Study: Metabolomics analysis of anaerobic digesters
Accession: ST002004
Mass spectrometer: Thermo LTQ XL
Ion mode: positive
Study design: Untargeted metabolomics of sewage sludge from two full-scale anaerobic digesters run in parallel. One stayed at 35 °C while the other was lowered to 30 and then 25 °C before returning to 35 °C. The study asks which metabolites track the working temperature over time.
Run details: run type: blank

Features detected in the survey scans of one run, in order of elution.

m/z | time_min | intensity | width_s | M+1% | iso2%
171.149 | 9.89 | 5.4e4 | 59 | - | -
286.106 | 9.89 | 7.8e3 | 12 | - | -
107.055 | 9.89 | 6.8e3 | 6 | - | -
611.354 | 9.89 | 5.7e3 | 11 | - | -
95.060 | 9.90 | 9.7e3 | 19 | - | -
158.012 | 9.90 | 7.7e3 | 11 | - | -
60.057 | 9.90 | 6.8e3 | 12 | - | -
204.141 | 9.90 | 4.7e3 | 13 | - | -
79.028 | 9.92 | 5.1e3 | 4 | - | -
165.109 | 9.93 | 4.8e4 | 4 | - | -
424.363 | 9.93 | 6.5e3 | 7 | - | -
114.893 | 9.93 | 5.9e3 | 19 | - | -
83.060 | 9.95 | 9.2e3 | 40 | - | -
192.141 | 9.96 | 1.5e4 | 14 | - | -
120.966 | 9.96 | 1.4e4 | 8 | - | -
107.055 | 9.96 | 6.6e3 | 11 | - | -
104.739 | 9.96 | 6.5e3 | 64 | - | -
112.895 | 9.98 | 3.1e4 | 40 | - | -
56.049 | 9.98 | 7.8e3 | 6 | - | -
111.091 | 9.98 | 6.7e3 | 42 | - | -
193.143 | 9.98 | 4.6e3 | 18 | - | -
64.015 | 9.99 | 2.0e5 | 4 | - | -
165.113 | 9.99 | 1.1e5 | 40 | - | -
102.074 | 9.99 | 9.5e3 | 8 | - | -
391.224 | 10.01 | 5.6e3 | 10 | - | -
512.414 | 10.01 | 5.3e3 | 7 | - | -
217.104 | 10.01 | 4.8e3 | 15 | - | -
104.107 | 10.03 | 7.9e3 | 64 | - | -
286.121 | 10.03 | 7.4e3 | 16 | - | -
199.188 | 10.03 | 5.9e3 | 35 | - | -
212.086 | 10.03 | 5.7e3 | 40 | - | -
124.088 | 10.04 | 8.4e3 | 11 | - | -
407.206 | 10.04 | 5.5e3 | 26 | - | -
452.393 | 10.04 | 5.1e3 | 7 | - | -
60.044 | 10.06 | 3.0e5 | 11 | - | -
166.106 | 10.06 | 3.9e4 | 30 | - | -
117.113 | 10.07 | 1.4e5 | 37 | 4 | -
59.059 | 10.09 | 1.9e4 | 8 | - | -
325.073 | 10.09 | 9.4e3 | 6 | - | -
95.024 | 10.09 | 6.1e3 | 10 | - | -
